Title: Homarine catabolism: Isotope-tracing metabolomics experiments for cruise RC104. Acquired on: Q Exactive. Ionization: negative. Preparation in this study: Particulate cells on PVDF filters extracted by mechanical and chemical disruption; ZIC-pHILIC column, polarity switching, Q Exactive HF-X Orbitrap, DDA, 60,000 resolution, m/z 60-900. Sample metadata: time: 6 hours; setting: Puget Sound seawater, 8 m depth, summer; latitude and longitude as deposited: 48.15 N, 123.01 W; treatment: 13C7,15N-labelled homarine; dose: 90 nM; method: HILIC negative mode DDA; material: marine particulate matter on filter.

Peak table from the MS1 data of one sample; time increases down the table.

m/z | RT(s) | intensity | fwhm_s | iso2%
196.062 | 1254 | 1.4e4 | 31 | -
275.409 | 1254 | 1.3e4 | 25 | -
96.031 | 1254 | 1.3e4 | 20 | -
62.999 | 1254 | 1.2e4 | 8 | -
164.082 | 1256 | 2.5e4 | 35 | -
172.051 | 1256 | 1.6e4 | 29 | -
230.104 | 1257 | 1.6e4 | 35 | -
126.018 | 1257 | 1.4e4 | 28 | -
284.267 | 1257 | 1.4e4 | 11 | -
203.928 | 1258 | 2.6e4 | 73 | -
212.949 | 1258 | 1.8e4 | 18 | -
82.048 | 1258 | 1.4e4 | 23 | -
273.925 | 1260 | 1.4e4 | 12 | -
61.115 | 1261 | 7.6e4 | 20 | -
153.066 | 1262 | 1.3e4 | 23 | -
206.162 | 1262 | 1.3e4 | 42 | -
119.060 | 1264 | 2.4e4 | 33 | -
219.088 | 1264 | 1.3e4 | 8 | -
61.017 | 1265 | 4.8e4 | 7 | -
230.967 | 1265 | 2.8e4 | 150 | -
200.093 | 1265 | 2.0e4 | 35 | -
112.998 | 1265 | 1.8e4 | 17 | -
212.026 | 1265 | 1.7e4 | 79 | -
92.974 | 1265 | 1.5e4 | 30 | -
129.054 | 1266 | 2.3e4 | 17 | -
162.959 | 1266 | 1.6e4 | 7 | -
212.132 | 1268 | 3.9e4 | 31 | -
283.636 | 1268 | 3.8e4 | 533 | -
121.028 | 1268 | 3.7e4 | 48 | -
117.091 | 1268 | 1.3e4 | 15 | -
187.930 | 1268 | 1.3e4 | 24 | -
141.000 | 1268 | 7.5e4 | 143 | -
61.036 | 1268 | 4.6e4 | 26 | -
61.003 | 1268 | 2.0e4 | 37 | -
147.055 | 1268 | 1.8e4 | 76 | -
157.010 | 1270 | 1.4e4 | 14 | -
61.115 | 1271 | 9.3e4 | 10 | -
211.279 | 1271 | 5.1e4 | 9 | -
92.966 | 1271 | 1.7e4 | 45 | -
254.912 | 1271 | 1.3e4 | 34 | -
